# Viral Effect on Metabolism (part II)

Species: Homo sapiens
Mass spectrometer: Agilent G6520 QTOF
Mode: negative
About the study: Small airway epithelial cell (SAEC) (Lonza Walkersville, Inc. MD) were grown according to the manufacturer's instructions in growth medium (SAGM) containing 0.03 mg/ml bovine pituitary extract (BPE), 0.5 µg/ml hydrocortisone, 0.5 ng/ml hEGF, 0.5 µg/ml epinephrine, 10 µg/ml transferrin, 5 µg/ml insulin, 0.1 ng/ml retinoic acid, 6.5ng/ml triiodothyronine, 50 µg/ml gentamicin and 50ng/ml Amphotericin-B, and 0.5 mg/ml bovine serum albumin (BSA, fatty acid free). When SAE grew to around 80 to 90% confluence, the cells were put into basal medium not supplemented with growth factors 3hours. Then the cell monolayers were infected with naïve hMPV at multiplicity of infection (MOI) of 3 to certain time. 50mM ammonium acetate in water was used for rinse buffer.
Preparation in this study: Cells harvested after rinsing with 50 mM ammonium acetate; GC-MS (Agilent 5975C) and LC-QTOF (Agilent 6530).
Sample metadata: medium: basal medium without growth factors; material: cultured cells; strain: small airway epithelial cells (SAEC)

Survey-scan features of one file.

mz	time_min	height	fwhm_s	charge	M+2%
355.005	9.91	3.5e4	79	1	-
295.050	9.93	3.6e5	78	-	-
615.085	9.93	3.0e4	78	-	-
931.128	9.93	8.8e3	79	1	-
555.129	9.94	6.2e4	82	1	44
933.125	9.94	1.1e4	78	-	-
935.123	9.94	5.1e3	78	1	26
186.045	9.98	2.0e4	26	-	-
617.083	9.98	8.0e3	78	-	-
115.021	9.98	4.5e3	28	-	-
187.042	9.99	8.2e4	26	1	2
873.169	9.99	1.6e4	80	1	87
1010.027	9.99	5.9e3	39	1	-
815.210	10.01	3.4e4	82	1	53
146.983	10.01	1.3e4	45	-	-
376.987	10.01	5.4e3	82	-	-
148.981	10.01	5.1e3	45	-	-
1193.207	10.01	4.8e3	78	1	57
1191.209	10.01	4.4e3	78	-	-
877.164	10.01	4.3e3	78	1	-
317.031	10.03	1.8e4	89	1	36
407.063	10.03	8.0e3	13	1	39
1133.250	10.03	7.0e3	79	1	96
374.989	10.03	6.7e3	83	-	-
377.051	10.04	9.1e3	81	1	41
171.027	10.06	1.9e4	19	1	-
1075.292	10.06	1.1e4	35	1	65
201.037	10.06	7.6e3	13	-	-
635.069	10.06	4.8e3	10	-	-
89.025	10.08	7.7e3	30	-	-
431.107	10.08	7.5e3	11	1	-
357.023	10.09	4.6e3	5	-	-
349.104	10.11	4.1e4	13	1	7
577.111	10.11	1.0e4	14	1	-
371.086	10.11	9.1e3	12	1	-
609.185	10.11	8.0e3	10	1	14
837.192	10.11	6.2e3	13	1	-
649.301	10.16	4.3e3	61	-	-
433.184	10.23	6.6e3	31	1	-
565.102	10.23	5.1e3	36	-	-
743.178	10.26	5.1e3	26	1	-
320.097	10.28	2.6e4	33	-	-
483.099	10.28	1.6e4	35	-	-
683.157	10.28	8.4e3	30	-	-
945.219	10.29	4.2e3	27	-	-
661.175	10.31	1.2e4	30	1	-
240.092	10.33	2.0e4	35	-	-
389.118	10.33	5.1e3	37	-	-
401.096	10.34	5.1e4	33	1	7
579.173	10.34	3.1e4	28	1	15
995.352	10.34	6.8e3	30	1	-
497.172	10.36	5.8e5	57	1	11
757.252	10.36	9.0e4	37	1	20
601.155	10.36	1.7e4	28	1	-
321.093	10.36	1.3e4	34	-	-
839.251	10.36	7.8e3	23	1	24
319.094	10.38	2.1e5	34	-	-
475.189	10.38	1.8e5	33	1	12
1017.334	10.38	4.7e4	31	1	29
237.091	10.39	4.0e6	34	1	5
136.007	10.39	6.9e3	37	-	-
1020.334	10.39	5.1e3	30	-	-
1039.315	10.41	1.2e4	26	1	-
861.236	10.41	5.8e3	26	-	-
1145.279	10.41	5.4e3	26	-	-
760.252	10.41	5.0e3	41	-	-
519.153	10.43	5.9e4	30	1	13
779.234	10.43	2.6e4	28	1	-
235.076	10.43	8.4e3	39	-	-
1123.298	10.43	8.3e3	26	1	-
513.142	10.43	6.4e3	42	1	-
863.218	10.46	1.3e4	29	1	-
885.198	10.46	7.6e3	30	-	-
648.194	10.46	6.3e3	32	-	-
259.073	10.48	1.6e5	36	1	6
767.144	10.48	4.9e3	30	-	-
603.138	10.49	1.2e4	31	1	18
388.115	10.51	2.8e4	36	-	-
707.118	10.51	4.7e3	31	1	21
341.076	10.53	4.8e4	36	1	8
423.078	10.53	1.9e4	36	1	-
541.136	10.53	1.7e4	31	1	14
257.055	10.53	1.2e4	43	1	-
685.140	10.53	9.1e3	31	1	-
907.181	10.53	5.7e3	26	-	-
625.117	10.54	1.4e4	29	1	14
450.164	10.54	5.4e3	38	-	-
381.068	10.56	1.1e4	35	-	-
505.081	10.56	9.1e3	36	-	-
410.097	10.56	6.0e3	39	-	-
425.062	10.56	5.7e3	37	1	-
507.062	10.58	9.7e3	37	1	-
647.100	10.58	9.7e3	19	1	16
449.162	10.59	2.4e4	36	-	-
299.065	10.59	1.8e4	34	-	-
529.042	10.59	5.9e3	21	-	-
731.084	10.59	4.2e3	14	1	-
365.037	10.61	2.1e4	22	1	-
589.064	10.61	6.0e3	34	1	-
753.066	10.61	5.2e3	14	1	17
447.039	10.63	9.7e3	22	1	10
432.080	10.63	4.4e3	20	1	-
405.029	10.64	1.0e4	19	-	-
487.031	10.66	4.3e3	17	-	-
129.039	10.68	1.3e4	41	1	-
510.993	10.68	5.3e3	19	-	-
471.001	10.69	7.8e3	22	1	-
210.038	10.71	9.9e3	30	-	-
576.964	10.71	4.8e3	20	-	-
128.035	10.73	2.1e5	41	-	-
305.024	10.73	1.0e4	61	-	-
340.106	10.73	9.4e3	23	-	-
223.019	10.73	9.0e3	78	-	-
142.020	10.73	8.9e3	94	-	-
410.987	10.74	1.0e4	31	1	-
59.014	10.76	3.8e4	143	-	-
232.020	10.76	6.4e3	21	-	-
392.936	10.78	4.4e3	44	-	-
141.017	10.79	1.7e5	115	-	-
150.017	10.79	1.6e4	20	1	-
198.965	10.79	5.6e3	93	-	-
246.981	10.81	2.4e4	58	-	-
328.984	10.81	1.7e4	49	-	-
181.008	10.81	1.2e4	72	-	-
270.942	10.81	1.0e4	51	-	-
434.947	10.81	6.4e3	40	-	-
387.026	10.81	5.7e3	52	-	-
255.981	10.81	5.0e3	18	-	-
263.012	10.81	4.9e3	57	-	-
345.014	10.83	9.3e3	55	-	-
450.977	10.83	5.1e3	44	1	-
286.973	10.84	1.1e4	55	-	-
352.944	10.84	9.3e3	44	-	-
294.903	10.86	1.3e4	44	-	-
368.975	10.86	8.5e3	47	-	-
334.895	10.86	7.4e3	46	-	-
310.933	10.86	6.0e3	46	-	-
376.906	10.86	4.4e3	39	-	-
204.970	10.88	9.5e3	60	-	-
188.939	10.89	2.6e4	59	1	-
400.867	10.89	8.7e3	41	-	-
228.931	10.91	8.0e3	56	-	-
122.967	10.91	5.5e3	66	-	-
333.065	11.01	7.9e3	38	1	-
502.983	11.01	5.6e3	26	-	-
373.056	11.01	4.9e3	40	-	-
568.955	11.01	4.4e3	26	-	-
357.026	11.03	1.0e4	38	1	-
291.057	11.03	9.1e3	40	1	-
415.067	11.03	5.5e3	34	1	-
349.096	11.03	4.8e3	22	-	-
145.098	11.04	1.5e5	50	1	1
227.101	11.04	3.6e4	48	1	-
313.185	11.04	1.6e4	15	1	-
353.177	11.04	4.1e3	16	1	-
185.091	11.06	1.3e4	46	-	-
267.093	11.06	1.1e4	41	1	-
357.170	11.06	7.9e3	58	1	-
397.019	11.06	7.0e3	27	-	-
203.056	11.06	6.4e3	47	-	-
263.067	11.06	5.3e3	62	-	-
167.080	11.08	1.4e4	43	1	-
251.062	11.08	7.7e3	39	-	-
309.103	11.08	7.4e3	45	1	-
462.990	11.08	7.0e3	33	-	-
176.983	11.44	1.5e4	122	-	-
135.030	11.99	6.6e3	15	-	-
262.954	12.04	4.4e3	66	-	-
249.033	12.26	4.5e3	48	-	-
208.071	12.29	5.0e3	195	-	-
151.026	12.34	4.5e3	23	-	-
156.990	12.36	7.1e3	53	-	-
172.957	12.38	1.1e4	121	-	-
195.050	12.44	7.7e3	16	-	-
154.947	12.44	6.0e3	125	-	-
247.042	12.53	8.9e3	113	-	-
310.877	12.61	5.2e3	31	-	-
116.965	12.63	4.8e3	149	-	-
247.048	12.64	6.2e3	30	-	-
204.913	12.66	1.9e4	33	1	10
188.939	12.66	1.4e4	33	-	-
220.887	12.66	8.4e3	32	-	-
244.905	12.66	4.6e3	32	-	-
326.851	12.66	4.4e3	31	-	-
416.268	12.84	4.3e3	126	-	-
138.941	12.91	1.1e4	34	-	-
233.046	12.94	4.3e3	37	-	-
122.967	12.98	1.1e4	33	-	-
154.012	13.06	9.8e3	8	-	-
132.030	13.09	2.3e4	11	1	-
289.965	13.13	6.3e3	18	1	-
273.992	13.13	4.4e3	19	-	-
301.064	13.14	6.8e3	7	1	-
560.025	13.16	4.3e3	10	1	-
184.001	13.18	2.8e4	15	1	9
375.017	13.18	1.7e4	11	1	11
359.044	13.18	1.4e4	11	1	-
544.051	13.18	7.1e3	10	1	-
528.077	13.18	4.3e3	10	1	-
146.046	13.19	5.9e5	11	1	1
315.080	13.19	8.9e4	10	1	3
168.027	13.19	7.8e4	14	1	-
128.035	13.19	6.7e4	11	1	1
331.054	13.19	3.5e4	9	1	9
337.062	13.19	3.1e4	10	1	-
353.035	13.19	2.6e4	11	1	11
223.994	13.19	7.6e3	16	1	-
390.991	13.19	7.2e3	11	1	16
369.010	13.19	5.1e3	11	1	20
831.135	13.21	1.0e4	10	1	12
208.020	13.23	9.1e3	16	1	-
102.056	13.23	6.4e3	12	-	-
853.117	13.23	5.0e3	9	1	13
847.109	13.23	4.3e3	10	1	19
540.052	13.24	3.7e4	13	1	4
662.100	13.24	2.8e4	13	1	7
562.033	13.31	8.4e3	15	1	-
578.008	13.31	4.3e3	15	1	15
188.939	13.49	9.3e3	79	-	-
122.968	13.69	1.0e4	81	-	-
247.050	13.78	6.0e3	137	1	-
204.913	13.83	1.1e4	79	-	-
138.941	13.93	1.0e4	85	-	-
275.120	13.96	7.1e3	13	-	-
274.104	14.04	1.2e4	12	-	-
416.269	14.04	5.1e3	135	-	-
220.887	14.13	5.9e3	78	-	-
982.993	14.23	3.4e4	4	1	-
1033.987	14.23	1.8e4	4	1	-
1040.036	14.23	9.1e3	4	1	-
955.970	14.23	8.0e3	4	1	31
175.043	14.41	8.3e4	174	1	-
350.040	14.68	1.5e4	17	1	8
344.031	14.69	3.9e4	16	1	13
695.079	14.69	5.2e3	13	1	-
306.077	14.71	8.0e5	13	1	6
328.058	14.71	9.2e4	15	1	6
272.088	14.71	3.2e4	14	1	-
635.141	14.71	2.8e4	11	1	15
651.115	14.71	1.2e4	11	1	26
673.097	14.71	8.9e3	12	1	24
143.046	14.71	8.7e3	14	1	-
254.077	14.71	5.4e3	13	-	-
177.041	14.71	5.2e3	136	-	-
288.065	14.71	4.9e3	13	1	-
657.122	14.73	1.0e4	12	1	16
228.098	14.73	5.0e3	12	1	-
366.013	14.74	1.5e4	18	1	-
128.035	14.74	6.4e3	15	-	-
387.995	14.74	5.8e3	19	-	-
248.973	14.88	1.1e4	49	-	-
249.024	14.89	4.1e3	48	-	-
367.061	14.98	1.2e4	10	1	15
173.034	14.98	5.1e3	10	2	-
345.079	14.99	3.3e4	10	1	12
172.036	14.99	3.2e4	10	2	-
383.035	14.99	5.5e3	10	1	18
249.021	15.08	4.2e3	24	-	-
338.085	15.18	8.1e3	10	-	-
253.021	15.18	4.4e3	135	-	-
329.031	15.33	1.1e4	12	-	-
188.057	15.39	1.1e4	8	1	4
161.045	15.46	1.3e4	8	1	-
353.048	15.49	9.0e3	15	1	11
147.030	15.53	1.1e4	9	-	-
117.018	15.58	4.1e3	7	-	-
133.014	15.59	1.1e5	10	1	-
71.015	15.59	5.7e3	10	-	-
115.004	15.61	2.4e4	11	1	-
188.980	15.64	4.9e3	13	-	-
112.041	15.66	1.2e4	11	1	-
644.028	15.74	7.2e3	11	1	14
606.073	15.76	7.4e4	11	1	7
628.055	15.76	1.6e4	11	1	6
229.012	15.76	5.6e3	11	-	-
171.006	15.78	5.9e3	11	-	-
265.043	15.84	4.9e4	11	-	-
289.034	15.84	4.9e3	11	1	-
96.970	15.86	5.2e3	14	-	-
565.046	15.88	8.5e4	11	1	6
587.028	15.88	1.6e4	11	1	7
259.022	15.89	4.1e4	12	1	-
603.002	15.89	6.9e3	12	1	18
425.079	16.01	9.4e3	11	1	16
368.037	16.18	7.7e3	12	-	-
323.028	16.18	5.4e3	9	1	-
346.055	16.19	5.1e4	11	1	3
77.040	16.29	4.2e4	17	1	-
187.001	16.29	2.0e4	14	1	-
202.975	16.29	7.6e3	13	1	-
165.019	16.31	7.6e5	17	1	1
121.030	16.31	6.9e5	17	1	-
353.027	16.31	1.7e4	10	1	-
143.012	16.33	4.5e3	15	-	-
123.035	16.36	4.8e3	20	-	-
604.068	16.54	4.9e3	10	1	-
611.143	16.81	2.1e4	11	1	15
633.125	16.81	5.3e3	11	1	17
362.050	17.09	6.5e3	12	1	-
982.994	17.14	4.3e4	4	1	-
805.985	17.14	3.6e4	8	1	3
966.996	17.14	2.7e4	4	1	-
1033.987	17.14	2.2e4	4	1	-
982.017	17.14	1.7e4	1132	-	-
1040.040	17.14	1.3e4	4	1	-
955.972	17.14	1.0e4	4	1	35
996.011	17.14	6.2e3	4	1	-
1176.236	17.14	4.8e3	5	1	-
120.038	17.14	4.7e3	22	-	-
247.057	17.29	4.4e3	83	-	-
1033.988	17.32	8.1e3	9	-	-
275.017	17.71	7.8e3	11	-	-
197.040	17.77	6.6e4	11	1	2
191.020	17.77	6.1e4	11	1	-
116.025	17.77	9.0e3	11	-	-
111.009	17.79	4.6e3	11	-	-
579.026	17.96	7.8e3	11	1	-
173.003	18.17	5.1e3	4	-	-
129.019	18.17	4.8e3	11	-	-
581.368	18.26	6.0e3	508	-	-
402.010	18.34	1.1e4	11	1	-
434.297	18.54	5.1e3	538	-	-
402.994	18.61	1.7e4	11	1	6
426.021	18.71	1.6e5	11	1	3
448.002	18.72	2.2e4	12	1	5
441.039	18.72	1.5e4	12	-	-
463.976	18.72	1.0e4	12	1	-
982.994	18.81	2.9e4	4	1	-
1033.988	18.81	1.1e4	4	1	-
1040.038	18.81	6.6e3	5	1	-
955.972	18.81	5.4e3	4	-	-
1176.234	18.81	4.9e3	4	1	-
996.008	18.81	4.6e3	4	1	-
433.295	19.01	1.7e4	568	-	-
320.062	19.24	4.6e4	10	1	3
302.051	19.24	2.7e4	10	1	4
240.051	19.24	5.6e3	10	-	-
358.017	19.24	5.5e3	10	-	-
342.043	19.26	1.3e4	10	1	-
338.989	19.36	9.5e3	12	1	-
442.015	19.52	2.0e4	12	1	5
407.279	19.64	1.3e4	472	-	-
503.954	19.77	6.0e3	11	-	-
481.976	19.79	2.2e4	11	-	-
504.938	19.87	8.8e3	12	-	-
482.961	19.89	2.5e4	12	1	5
587.972	20.01	5.3e3	23	1	-
506.989	20.04	1.6e4	27	-	-
549.944	20.06	7.8e3	26	1	14
527.963	20.07	4.1e4	24	1	13
543.942	20.07	1.0e4	25	1	13
565.925	20.07	5.0e3	27	-	-
505.987	20.09	1.2e5	25	-	-
426.021	20.09	1.2e4	25	-	-
507.992	20.09	4.7e3	24	1	-
275.220	20.56	1.2e4	418	-	-
521.982	21.07	2.5e4	14	1	5
543.958	21.09	8.9e3	14	1	-
258.921	23.41	8.6e3	231	-	-
116.962	23.57	5.0e3	378	-	-
396.864	24.01	7.5e3	143	-	-
253.020	24.01	4.3e3	264	1	-
194.939	24.12	6.5e3	276	-	-
156.948	24.19	4.4e3	255	-	-
474.841	24.19	4.3e3	121	1	-
136.937	24.34	1.2e4	274	-	-
174.956	24.34	6.9e3	265	-	-
155.947	24.34	5.0e3	230	-	-
982.995	24.49	3.4e4	4	1	-
966.997	24.49	2.3e4	4	1	-
1033.988	24.49	1.5e4	4	1	-
955.972	24.49	7.5e3	4	1	30
1040.038	24.49	7.5e3	5	1	-
1176.235	24.49	7.2e3	4	1	-
996.012	24.49	6.5e3	4	1	-
337.897	24.69	4.2e3	153	-	-
173.957	24.72	7.6e3	276	-	-
285.046	24.74	4.6e3	245	-	-
208.071	24.77	4.8e3	511	-	-
310.901	24.79	4.6e3	148	1	-
336.898	24.82	1.5e4	167	-	-
154.947	24.84	4.4e4	276	-	-
292.891	24.89	9.2e3	155	-	-
172.958	24.94	6.8e4	277	-	-
232.924	24.94	2.0e4	224	-	-
396.885	25.01	7.1e3	6	1	-
194.951	25.01	5.9e3	6	-	-
292.909	25.02	9.8e3	5	-	-
165.030	25.04	5.2e4	6	1	-
207.083	25.06	3.4e4	5	-	-
258.937	25.06	8.3e3	5	-	-
433.319	25.06	7.6e3	5	-	-
155.957	25.06	5.5e3	6	-	-
175.054	25.07	7.5e4	6	1	-
154.957	25.07	4.8e4	6	-	-
232.939	25.07	2.1e4	5	-	-
396.864	25.16	7.4e3	87	-	-
336.898	25.31	1.5e4	96	-	-
116.962	25.32	5.0e3	124	-	-
122.033	25.37	4.5e3	97	-	-
